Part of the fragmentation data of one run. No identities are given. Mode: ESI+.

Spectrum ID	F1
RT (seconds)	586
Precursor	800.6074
m/z	RA
104.0755	17
132.0740	6
184.0518	88
185.0557	10
283.0063	6
540.4752	4
797.6290	7
798.6320	4
800.6076	100

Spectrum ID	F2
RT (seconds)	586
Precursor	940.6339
m/z	RA
104.0750	5
132.0747	4
314.0879	11
544.3611	69
545.3647	28
546.3725	6
562.3730	21
563.3785	6
937.5997	4
940.6323	100

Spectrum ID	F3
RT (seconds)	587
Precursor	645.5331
m/z	RA
264.2538	90
265.2567	21
280.2504	39
500.4794	24
502.4950	100
503.4989	46
518.4901	21
520.5055	100
521.5104	41
643.4883	22

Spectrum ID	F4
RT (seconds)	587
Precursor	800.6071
m/z	RA
104.0759	15
124.9702	2
132.0746	9
184.0516	89
185.0556	10
186.0569	3
283.0068	6
797.6282	7
798.6347	4
800.6072	100

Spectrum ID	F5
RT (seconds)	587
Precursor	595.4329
m/z	RA
325.2052	10
337.1656	11
339.1827	33
341.1985	29
343.2121	15
551.4378	12
579.4390	12
592.6713	9
593.4171	53
595.4332	100

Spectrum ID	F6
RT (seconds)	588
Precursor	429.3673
m/z	RA
149.0703	13
163.0876	15
165.0676	100
166.0707	14
177.0683	17
191.0848	16
205.1025	14
219.1182	9
233.1364	6
429.3685	13

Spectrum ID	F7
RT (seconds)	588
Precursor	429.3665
m/z	RA
137.0692	5
149.0713	12
163.0876	18
165.0676	100
166.0714	12
177.0678	22
191.0858	15
205.1027	16
219.1207	8
429.3654	14

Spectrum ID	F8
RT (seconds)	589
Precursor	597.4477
m/z	RA
313.2612	4
339.1827	9
341.1989	20
342.2033	5
343.2162	9
551.4395	7
579.4369	6
594.4240	8
595.4323	37
597.4478	100

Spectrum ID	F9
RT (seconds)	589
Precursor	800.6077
m/z	RA
104.0757	18
132.0745	7
178.0850	2
184.0518	68
185.0561	8
283.0078	2
524.1984	3
797.6307	6
798.6274	4
800.6066	100

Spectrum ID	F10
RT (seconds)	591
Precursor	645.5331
m/z	RA
264.2546	77
265.2576	15
280.2501	31
500.4790	16
502.4948	100
503.4981	40
518.4887	14
520.5055	97
521.5101	37
643.4910	20

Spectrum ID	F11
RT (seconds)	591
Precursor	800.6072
m/z	RA
104.0754	15
132.0746	9
184.0520	85
185.0551	9
186.0548	3
283.0071	5
524.2001	5
797.6256	8
798.6410	4
800.6066	100

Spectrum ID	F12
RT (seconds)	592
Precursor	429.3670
m/z	RA
149.0710	13
163.0884	17
165.0677	100
166.0714	9
175.0889	6
177.0690	17
191.0854	14
205.1032	14
219.1199	7
429.3662	11

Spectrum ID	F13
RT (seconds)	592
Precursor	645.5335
m/z	RA
264.2542	74
265.2576	17
280.2508	30
500.4791	13
502.4959	90
503.4993	35
518.4886	14
520.5056	100
521.5099	41
643.4907	16

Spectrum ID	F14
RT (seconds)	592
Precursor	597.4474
m/z	RA
339.1849	7
341.1980	19
342.2070	3
343.2137	10
497.3932	3
553.4578	4
594.4338	5
594.5422	3
595.4323	35
597.4464	100

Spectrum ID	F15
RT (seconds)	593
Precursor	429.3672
m/z	RA
137.0703	7
149.0711	14
163.0886	14
165.0680	100
166.0710	9
177.0695	18
191.0859	16
205.1024	19
219.1193	8
429.3669	12

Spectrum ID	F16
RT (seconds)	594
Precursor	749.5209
m/z	RA
184.0525	11
196.0743	2
325.1999	3
493.2758	5
497.3061	14
498.3034	3
581.4501	4
746.5873	5
747.5676	3
749.5209	100

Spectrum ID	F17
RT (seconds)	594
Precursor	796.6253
m/z	RA
104.0759	5
132.0751	2
184.0518	100
185.0548	7
796.6223	8

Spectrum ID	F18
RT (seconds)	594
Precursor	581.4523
m/z	RA
159.0931	7
171.0952	7
197.1130	6
211.1276	6
267.1950	15
285.2093	8
325.2032	87
326.2048	20
579.4345	21
581.4515	100

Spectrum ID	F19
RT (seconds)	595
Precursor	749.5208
m/z	RA
184.0515	7
361.2645	2
493.2738	7
494.2791	2
497.3048	15
498.3113	4
581.4531	3
746.5944	4
747.5563	3
749.5202	100

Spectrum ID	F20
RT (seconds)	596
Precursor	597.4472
m/z	RA
339.1831	11
341.1997	18
342.2012	4
343.2138	32
344.2190	6
553.4563	20
554.4627	7
555.4697	8
595.4326	50
597.4485	100

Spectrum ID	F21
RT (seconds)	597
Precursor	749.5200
m/z	RA
184.0526	1
239.2213	1
313.2631	2
475.3250	1
493.2728	7
494.2763	2
497.3051	15
498.3084	5
499.3093	1
749.5202	100

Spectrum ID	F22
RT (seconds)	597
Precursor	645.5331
m/z	RA
264.2540	66
265.2578	14
280.2502	29
339.1830	100
340.1860	19
502.4954	85
503.5002	32
520.5059	88
521.5094	35
643.4835	18

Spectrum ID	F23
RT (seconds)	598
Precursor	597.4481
m/z	RA
339.1843	21
340.1856	6
341.1978	31
343.2140	12
360.2457	9
553.4564	18
554.4637	9
555.4706	13
595.4331	74
597.4480	100

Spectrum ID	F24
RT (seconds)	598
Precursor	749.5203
m/z	RA
184.0519	3
239.2193	2
313.2623	2
493.2738	9
494.2769	3
497.3054	19
498.3090	5
746.5675	1
746.6046	1
749.5190	100

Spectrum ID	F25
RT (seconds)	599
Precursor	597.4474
m/z	RA
339.1822	14
340.1862	5
341.1984	27
342.2024	5
343.2131	8
360.2437	7
553.4569	4
579.4359	5
595.4324	60
597.4479	100

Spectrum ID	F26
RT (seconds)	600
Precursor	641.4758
m/z	RA
264.2534	15
280.2505	5
383.2115	3
385.2306	4
502.4953	14
520.5063	15
581.4535	16
582.4573	5
639.4569	14
641.4750	100

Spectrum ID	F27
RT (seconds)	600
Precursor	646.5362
m/z	RA
264.2542	84
265.2581	19
280.2494	27
502.4945	100
503.4984	28
520.5064	82
521.5090	33
535.3228	15
643.4825	36
644.4969	14

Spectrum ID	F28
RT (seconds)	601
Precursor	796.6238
m/z	RA
104.0762	6
132.0755	3
184.0517	100
185.0551	7
796.6204	10

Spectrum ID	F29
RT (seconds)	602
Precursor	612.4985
m/z	RA
84.9940	2
200.1446	1
297.1934	2
325.2010	1
327.2205	1
341.1980	1
355.2146	1
609.4454	5
610.4477	2
612.4971	100

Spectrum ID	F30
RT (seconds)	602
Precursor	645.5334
m/z	RA
264.2544	87
265.2566	20
280.2497	31
502.4965	100
503.4984	41
520.5058	96
521.5092	41
535.3186	17
642.4799	37
643.4884	52

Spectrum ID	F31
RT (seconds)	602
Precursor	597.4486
m/z	RA
339.1839	4
341.1993	8
343.2151	7
555.4735	6
579.4352	2
594.4249	2
595.4329	100
597.4464	33

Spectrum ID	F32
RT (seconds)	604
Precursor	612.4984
m/z	RA
147.0914	6
163.0526	4
297.1940	9
325.1990	4
355.2144	5
609.3363	4
609.4485	16
610.4344	6
610.5055	4
612.4977	100

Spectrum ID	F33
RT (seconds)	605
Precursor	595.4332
m/z	RA
309.2050	1
310.2152	1
337.1663	3
339.1837	2
341.1980	2
343.2119	1
555.4778	1
592.4776	1
593.4228	2
595.4327	100

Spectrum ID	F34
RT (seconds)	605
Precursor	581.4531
m/z	RA
107.0551	12
133.0735	6
147.0917	6
159.0928	7
173.1099	7
267.1965	14
325.2030	100
326.2058	24
579.4382	13
581.4525	68

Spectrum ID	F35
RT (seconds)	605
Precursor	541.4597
m/z	RA
119.0567	46
133.0740	47
145.0754	56
147.0910	73
159.0934	82
161.1084	55
171.0934	50
173.1099	45
267.1968	100
285.2087	82

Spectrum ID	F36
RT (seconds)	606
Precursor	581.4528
m/z	RA
107.0548	16
133.0741	6
145.0761	4
159.0927	6
267.1962	6
325.2030	100
326.2064	25
578.4445	5
579.4402	11
581.4524	55

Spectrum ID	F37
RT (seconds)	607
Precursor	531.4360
m/z	RA
119.0568	1
135.0900	1
149.1068	1
389.2938	4
407.3083	1
427.3088	2
513.3615	1
528.4205	2
529.4211	17
531.4357	100

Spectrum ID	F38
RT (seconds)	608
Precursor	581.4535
m/z	RA
107.0547	12
133.0731	5
159.0930	6
323.1866	7
325.2029	100
326.2068	20
327.2126	6
578.4465	48
579.4404	55
581.4522	76

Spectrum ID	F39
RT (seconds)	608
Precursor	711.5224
m/z	RA
163.0518	9
165.0676	21
177.0690	9
191.0860	7
203.0857	10
273.1708	12
283.1555	11
301.1670	23
333.1956	100
334.1991	19

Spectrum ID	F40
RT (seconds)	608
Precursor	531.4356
m/z	RA
391.3107	2
405.3253	2
407.3032	2
528.4042	1
529.4188	72
531.4362	100

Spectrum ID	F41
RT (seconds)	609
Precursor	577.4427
m/z	RA
133.0732	3
147.0909	4
159.0934	3
186.1261	7
295.1759	9
323.1847	7
325.2035	38
575.4047	27
575.4603	8
577.4419	100

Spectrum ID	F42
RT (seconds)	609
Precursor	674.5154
m/z	RA
352.2534	14
415.2412	5
416.2532	65
417.2565	20
418.2523	5
610.5172	56
611.5177	26
671.4888	22
672.4890	17
674.5167	100

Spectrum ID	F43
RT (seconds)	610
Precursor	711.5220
m/z	RA
151.0502	8
163.0518	11
165.0677	21
177.0688	10
203.0864	10
273.1707	9
283.1567	10
301.1676	31
333.1957	100
334.1993	23

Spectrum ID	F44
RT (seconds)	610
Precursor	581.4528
m/z	RA
107.0549	7
133.0732	4
145.0771	3
159.0930	3
325.2029	64
326.2054	15
327.2189	16
578.4500	4
579.4360	100
581.4521	80

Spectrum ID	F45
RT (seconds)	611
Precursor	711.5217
m/z	RA
151.0500	8
163.0523	13
165.0675	23
177.0683	12
203.0873	16
273.1713	10
283.1562	14
301.1668	31
333.1957	100
334.1989	22

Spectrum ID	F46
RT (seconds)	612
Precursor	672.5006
m/z	RA
352.2516	26
353.2556	6
416.2530	100
417.2560	32
418.2543	6
608.5027	6
669.5082	5
669.5442	4
669.5778	5
672.5001	30

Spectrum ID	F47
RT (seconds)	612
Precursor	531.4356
m/z	RA
119.0560	2
133.0735	2
135.0911	2
250.2380	10
256.2479	4
262.2384	99
280.2501	20
528.4046	3
529.4179	25
531.4355	100

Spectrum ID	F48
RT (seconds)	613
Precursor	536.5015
m/z	RA
94.0326	3
250.2372	8
256.2485	4
262.2381	100
263.2415	21
280.2499	19
281.2529	4
518.4901	3

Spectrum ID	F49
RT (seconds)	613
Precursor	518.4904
m/z	RA
94.0323	3
250.2368	8
251.2419	2
256.2477	3
262.2379	100
263.2410	21
264.2441	2
280.2503	18
281.2533	4

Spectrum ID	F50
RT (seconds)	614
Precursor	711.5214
m/z	RA
151.0506	9
163.0508	11
165.0676	18
177.0690	9
203.0859	11
273.1717	13
283.1553	11
301.1671	28
333.1957	100
334.1991	25

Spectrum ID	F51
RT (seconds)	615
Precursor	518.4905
m/z	RA
94.0323	5
95.0528	3
133.0756	3
250.2357	10
251.2416	3
256.2485	4
262.2379	100
263.2415	22
280.2503	21
281.2534	3

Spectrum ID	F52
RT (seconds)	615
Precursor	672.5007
m/z	RA
218.1329	5
352.2521	36
353.2552	10
416.2531	100
417.2569	29
418.2551	7
608.5015	12
609.5045	6
669.5239	3
672.5004	53

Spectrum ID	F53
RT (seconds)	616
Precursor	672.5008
m/z	RA
218.1331	8
352.2518	42
353.2559	10
354.2648	4
416.2531	90
417.2565	23
418.2553	5
608.5015	33
609.5018	15
672.5002	100

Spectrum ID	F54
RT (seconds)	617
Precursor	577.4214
m/z	RA
196.0750	4
321.1713	11
322.1747	3
323.1871	2
325.2020	2
339.1829	3
574.4557	2
575.4207	2
575.4634	3
577.4211	100

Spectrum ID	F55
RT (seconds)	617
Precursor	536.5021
m/z	RA
133.0759	3
250.2373	8
256.2469	4
262.2378	100
263.2418	24
280.2507	18
281.2511	3
282.2653	5
533.4494	5
534.4550	5

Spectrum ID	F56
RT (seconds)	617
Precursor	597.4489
m/z	RA
213.1068	6
309.2073	39
310.2144	14
339.1829	15
341.1979	17
343.2170	10
579.4369	17
580.4354	7
595.4404	78
597.4466	100

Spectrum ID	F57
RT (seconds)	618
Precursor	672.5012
m/z	RA
218.1330	7
352.2515	43
353.2559	9
416.2525	70
417.2564	19
608.5008	26
609.5025	12
669.5035	5
670.5236	4
672.5006	100

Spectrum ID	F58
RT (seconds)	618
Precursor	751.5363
m/z	RA
313.2632	1
361.2641	1
495.2890	8
496.2914	2
497.3061	14
498.3086	4
696.5209	1
748.5732	1
749.5601	3
751.5356	100

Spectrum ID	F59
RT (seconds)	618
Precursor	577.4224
m/z	RA
196.0738	87
197.0766	7
321.1725	14
323.1865	17
325.2035	9
574.4655	7
574.5286	6
575.4011	9
575.4624	21
577.4252	100

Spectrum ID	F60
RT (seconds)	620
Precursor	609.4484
m/z	RA
133.0748	1
341.1969	2
353.1994	17
354.2018	4
355.2159	3
356.2140	1
607.3405	1
607.4623	3
607.5308	1
609.4481	100

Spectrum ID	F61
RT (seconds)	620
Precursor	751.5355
m/z	RA
361.2667	13
383.3607	6
497.3093	22
498.3035	5
581.4454	14
683.5292	5
748.5651	12
749.5479	18
749.6225	7
751.5350	100

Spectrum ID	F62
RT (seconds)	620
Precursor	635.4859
m/z	RA
145.0738	3
225.1457	2
349.2603	5
353.2217	8
579.4398	3
581.4488	3
632.4896	11
633.4158	3
633.4971	10
635.4875	100

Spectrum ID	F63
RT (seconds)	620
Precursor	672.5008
m/z	RA
352.2533	19
416.2510	39
417.2563	14
558.3741	23
608.4983	13
669.5012	17
669.5439	22
670.5039	100
670.5761	10
672.5019	49

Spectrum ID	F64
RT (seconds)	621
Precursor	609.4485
m/z	RA
133.0727	1
353.1993	21
354.2034	5
355.2105	2
607.4340	1
609.4485	100

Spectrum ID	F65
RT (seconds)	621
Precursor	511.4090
m/z	RA
254.2312	7
256.2487	13
282.2665	6
283.2509	13
356.3811	4
508.5812	8
509.2552	4
509.3055	4
509.3921	5
511.4084	100

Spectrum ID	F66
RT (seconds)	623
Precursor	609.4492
m/z	RA
133.0734	2
159.0913	2
225.1430	2
341.1986	1
351.1803	2
353.1989	24
354.2043	6
355.2130	3
607.4335	8
609.4488	100

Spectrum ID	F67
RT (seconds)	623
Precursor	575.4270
m/z	RA
161.1080	6
191.0066	5
323.1883	11
351.1688	9
463.2989	25
572.5023	6
573.3047	4
573.4495	21
573.5060	11
575.4272	100

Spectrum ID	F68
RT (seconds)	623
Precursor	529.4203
m/z	RA
119.0566	3
137.0650	3
139.0504	3
181.0634	3
184.1471	3
195.1170	3
212.1448	4
273.1696	3
527.4006	5
529.4197	100

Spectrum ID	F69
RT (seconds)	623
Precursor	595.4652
m/z	RA
147.0918	5
167.0477	11
325.2026	8
339.1835	100
340.1852	22
341.2005	5
592.6756	7
593.4525	9
593.6829	5
595.4611	46

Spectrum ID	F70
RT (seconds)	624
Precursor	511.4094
m/z	RA
256.2477	45
282.2646	14
283.2521	33
284.2549	10
337.1574	10
451.1896	10
508.5772	38
509.2607	28
509.5925	10
511.4080	100

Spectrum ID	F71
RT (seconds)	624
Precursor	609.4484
m/z	RA
121.0717	2
145.0766	2
159.0929	3
225.1473	4
253.1790	3
341.1980	3
353.1988	34
354.2018	7
607.4368	8
609.4482	100

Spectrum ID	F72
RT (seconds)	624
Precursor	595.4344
m/z	RA
151.0874	4
167.0462	7
225.1462	5
309.2060	4
317.1967	4
339.1826	100
340.1858	22
341.1885	4
592.6792	6
593.4200	7

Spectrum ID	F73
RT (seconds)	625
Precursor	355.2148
m/z	RA
93.0387	7
133.0765	6
179.0831	7
195.0798	7
223.0751	8
263.1107	6
295.1796	6
353.1458	7
353.1811	15
355.2126	100

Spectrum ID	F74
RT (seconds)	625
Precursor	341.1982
m/z	RA
95.0522	5
107.0558	10
131.0558	5
133.0720	5
143.0609	5
166.9600	5
225.1482	7
297.3181	5
339.1813	17
341.1992	100

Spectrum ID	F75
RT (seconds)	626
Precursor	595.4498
m/z	RA
179.1207	6
309.2069	6
339.1838	10
339.2196	15
340.2227	4
341.1970	3
539.4386	4
592.6780	3
593.4922	12
595.4493	100

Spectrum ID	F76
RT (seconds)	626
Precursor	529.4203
m/z	RA
123.0139	2
147.0919	1
161.1122	2
256.2542	2
276.2549	7
403.3063	4
429.3248	4
490.4588	2
527.4011	3
529.4216	100

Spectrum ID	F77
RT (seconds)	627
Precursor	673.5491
m/z	RA
147.0900	6
149.1067	5
163.1231	4
175.1262	4
255.1972	5
381.3469	14
417.3011	9
610.5189	5
671.5125	5
673.5396	100

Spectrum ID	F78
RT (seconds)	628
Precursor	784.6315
m/z	RA
259.2275	19
276.2548	100
277.2588	24
328.3094	23
424.3714	17
586.5547	37
587.5591	18
588.5688	11
604.5670	24
766.6223	15

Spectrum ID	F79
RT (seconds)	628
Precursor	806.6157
m/z	RA
184.0513	1
803.6147	1
804.6096	1
806.6152	100

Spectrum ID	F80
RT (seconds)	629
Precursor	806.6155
m/z	RA
496.3177	1
738.5697	1
803.6076	1
806.6153	100

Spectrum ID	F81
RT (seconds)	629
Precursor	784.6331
m/z	RA
259.2268	19
276.2546	100
277.2574	21
328.3108	20
424.3727	15
586.5543	36
587.5575	15
604.5648	20
605.5682	11
766.6213	14

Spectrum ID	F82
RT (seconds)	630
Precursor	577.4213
m/z	RA
321.1711	1
323.1864	1
325.2021	1
339.1823	1
575.4218	1
577.4209	100

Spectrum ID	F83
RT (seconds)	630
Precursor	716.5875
m/z	RA
150.0327	5
168.0458	20
336.3158	100
337.3186	25
338.3225	3
460.3405	17
461.3434	5
713.5486	2

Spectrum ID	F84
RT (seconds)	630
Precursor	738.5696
m/z	RA
358.2990	21
359.3026	5
482.3223	26
483.3258	7
614.5479	30
615.5516	14
616.5591	3
663.5242	4
664.5311	3
738.5692	100

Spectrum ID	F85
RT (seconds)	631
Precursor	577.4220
m/z	RA
321.1712	1
323.1870	4
324.1911	1
325.2046	2
339.1820	1
575.4233	1
577.4221	100

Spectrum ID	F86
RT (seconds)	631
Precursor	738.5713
m/z	RA
358.2996	20
359.3034	5
408.2816	3
482.3234	28
483.3260	7
614.5493	32
615.5516	14
616.5555	3
663.5246	3
738.5704	100

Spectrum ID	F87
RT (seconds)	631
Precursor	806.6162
m/z	RA
496.3315	1
614.5414	1
738.5711	9
739.5733	4
740.5767	2
803.5651	1
803.6104	1
804.6085	1
804.7000	1
806.6150	100

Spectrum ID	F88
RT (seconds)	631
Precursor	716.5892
m/z	RA
150.0338	6
168.0453	16
336.3160	100
337.3196	27
338.3240	3
460.3408	18
461.3442	5
713.5428	4
714.5453	3

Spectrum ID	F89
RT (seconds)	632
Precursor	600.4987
m/z	RA
179.1217	37
341.2411	15
343.2145	55
345.2278	21
359.2838	21
377.2948	16
429.3268	18
541.4568	23
597.4805	72
598.4785	100

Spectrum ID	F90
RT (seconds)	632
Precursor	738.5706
m/z	RA
336.3167	4
358.2988	28
359.3030	7
482.3245	30
483.3253	8
484.3240	4
614.5484	32
615.5522	15
663.5239	5
738.5706	100

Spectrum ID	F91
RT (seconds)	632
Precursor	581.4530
m/z	RA
323.1870	65
324.1916	16
325.2025	28
326.2057	5
327.2166	3
578.4247	13
578.5875	3
578.6523	3
579.4359	40
581.4531	100

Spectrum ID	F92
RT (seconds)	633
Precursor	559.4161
m/z	RA
105.0377	4
147.0900	4
149.0714	6
167.0826	3
173.1107	4
303.1811	100
304.1825	14
305.1868	5
307.1963	3
557.4515	22

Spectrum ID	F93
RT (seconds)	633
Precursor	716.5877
m/z	RA
150.0329	5
168.0464	16
319.1757	5
336.3160	100
337.3185	24
338.3257	3
460.3401	13
461.3474	4
713.5503	9
714.5557	5

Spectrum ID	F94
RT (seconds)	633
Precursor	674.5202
m/z	RA
354.2671	21
355.2710	6
418.2686	29
419.2718	9
610.5173	36
611.5247	14
656.5246	6
671.5205	15
672.5336	7
674.5168	100

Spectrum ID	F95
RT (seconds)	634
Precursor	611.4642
m/z	RA
284.2443	1
340.3103	2
355.2153	20
356.2190	5
357.2251	1
608.6752	2
609.4554	2
609.4852	3
609.6721	1
611.4642	100

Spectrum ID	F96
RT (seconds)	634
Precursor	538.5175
m/z	RA
252.2533	11
253.2562	2
264.2539	100
265.2573	20
282.2656	15
283.2697	3
520.5056	3

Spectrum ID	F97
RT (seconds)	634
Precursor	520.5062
m/z	RA
252.2530	14
253.2572	2
264.2538	100
265.2570	17
282.2657	15
283.2701	4
518.4515	2
520.5050	2

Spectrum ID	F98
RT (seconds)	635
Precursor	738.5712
m/z	RA
315.1826	8
333.1933	4
358.3002	15
482.3232	13
614.5491	30
615.5503	16
616.5475	4
735.5554	8
736.5584	4
738.5697	100

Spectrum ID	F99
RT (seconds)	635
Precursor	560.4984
m/z	RA
95.0538	2
105.0407	1
121.0716	1
237.0909	2
301.2056	2
303.1790	6
435.3356	2
557.4543	8
558.4542	6
560.4994	100

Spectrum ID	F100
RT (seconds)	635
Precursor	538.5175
m/z	RA
252.2532	12
253.2564	2
264.2541	100
265.2571	22
266.2604	2
282.2664	17
283.2690	3
520.5057	2

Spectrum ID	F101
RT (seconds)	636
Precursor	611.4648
m/z	RA
284.2449	4
327.2168	3
340.3095	10
355.2156	21
356.2189	6
608.6712	7
609.3320	3
609.4875	8
609.6705	3
611.4640	100

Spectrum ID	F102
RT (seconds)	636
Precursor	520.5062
m/z	RA
123.0514	5
252.2556	10
264.2547	100
265.2557	18
282.2677	22
517.3004	5
517.3752	13
517.4181	5
518.3741	7
518.4525	7

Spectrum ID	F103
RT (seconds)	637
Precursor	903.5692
m/z	RA
537.2478	19
538.2550	37
565.2438	39
566.2482	15
607.2538	20
625.2659	100
626.2700	52
885.5626	32
886.5596	21
903.5680	90

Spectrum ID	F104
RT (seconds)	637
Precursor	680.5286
m/z	RA
360.2779	16
361.2816	4
362.2946	5
399.2450	11
424.2799	32
425.2854	8
616.5282	30
617.5305	13
677.5287	6
680.5264	100

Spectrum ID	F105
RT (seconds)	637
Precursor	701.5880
m/z	RA
97.0690	19
255.1956	16
295.1034	100
296.1067	12
311.2612	14
319.1787	20
320.2865	18
338.2970	15
409.3747	16
699.5228	12

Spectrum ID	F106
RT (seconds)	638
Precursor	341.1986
m/z	RA
123.0162	7
123.0878	6
183.0429	11
209.0622	10
211.0759	5
225.1381	6
235.1181	8
251.1140	6
339.1821	11
341.1985	100

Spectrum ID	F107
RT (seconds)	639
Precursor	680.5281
m/z	RA
360.2785	15
362.2945	7
424.2801	38
425.2836	10
616.5266	32
617.5331	14
677.4581	5
677.5343	6
678.5327	4
680.5272	100

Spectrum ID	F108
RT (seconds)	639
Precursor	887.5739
m/z	RA
548.2400	7
549.2467	16
591.2595	58
592.2628	27
608.2645	22
609.2708	100
610.2738	32
611.2767	7
885.5612	6
887.5739	74

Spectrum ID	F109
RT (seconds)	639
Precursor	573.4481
m/z	RA
179.1208	4
196.0730	6
286.2241	4
344.3390	5
349.1896	3
570.4933	8
571.4207	4
571.4705	11
571.5107	7
573.4489	100

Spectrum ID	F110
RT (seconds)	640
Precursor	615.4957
m/z	RA
198.1292	2
289.1628	3
341.1992	2
357.2288	5
359.2207	3
553.4598	2
612.4669	7
612.5123	3
613.4798	27
615.4949	100

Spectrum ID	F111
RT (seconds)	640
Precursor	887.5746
m/z	RA
531.2370	9
549.2483	10
559.2347	8
591.2601	100
592.2628	39
608.2629	20
609.2714	68
610.2728	26
869.5634	13
887.5721	38

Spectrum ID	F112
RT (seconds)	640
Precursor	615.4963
m/z	RA
198.1276	3
289.1660	4
331.2516	2
341.2008	4
357.2301	5
359.2203	3
612.4673	5
612.5225	3
613.4802	24
615.4956	100

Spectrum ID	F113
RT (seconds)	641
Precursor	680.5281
m/z	RA
275.1138	6
360.2771	14
424.2781	32
425.2855	8
616.5296	26
617.5345	13
677.4516	13
677.5332	10
678.5343	7
680.5269	100

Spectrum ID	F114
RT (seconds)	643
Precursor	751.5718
m/z	RA
361.2655	10
362.2638	2
389.2922	4
392.2839	4
597.4496	7
685.5297	5
748.6390	4
749.5218	4
749.5656	6
751.5714	100

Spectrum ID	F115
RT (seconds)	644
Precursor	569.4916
m/z	RA
95.0531	8
123.0516	6
135.0899	6
179.1215	29
293.2003	5
331.2522	18
333.2677	9
349.2642	20
513.4210	5
569.4918	100

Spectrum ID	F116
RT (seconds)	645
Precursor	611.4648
m/z	RA
325.2015	2
341.1961	2
355.2161	25
356.2178	8
357.2305	2
608.6743	2
609.3498	1
609.4861	8
609.6741	1
611.4647	100

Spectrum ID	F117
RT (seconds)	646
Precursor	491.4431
m/z	RA
81.0357	17
85.0679	31
95.0522	15
113.0660	65
147.0897	17
165.1039	37
217.1775	16
235.1894	48
236.1928	12
253.2016	100

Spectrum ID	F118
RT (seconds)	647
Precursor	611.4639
m/z	RA
239.0804	1
341.1985	1
355.0612	2
355.2151	29
356.2198	8
357.2227	1
608.6670	1
609.3363	1
609.4836	3
611.4638	100

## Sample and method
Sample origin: Sarcophyton glaucum
Mass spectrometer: maXis
Material: soft coral tissue, dried
Latitude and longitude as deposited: 7.54 N, 134.47 E
Extract: dichloromethane-methanol (1:1)
Genotype: clade D
Method: C18 reverse phase, ESI positive, maXis
Dataset: Sarcophyton coral samples from Palau
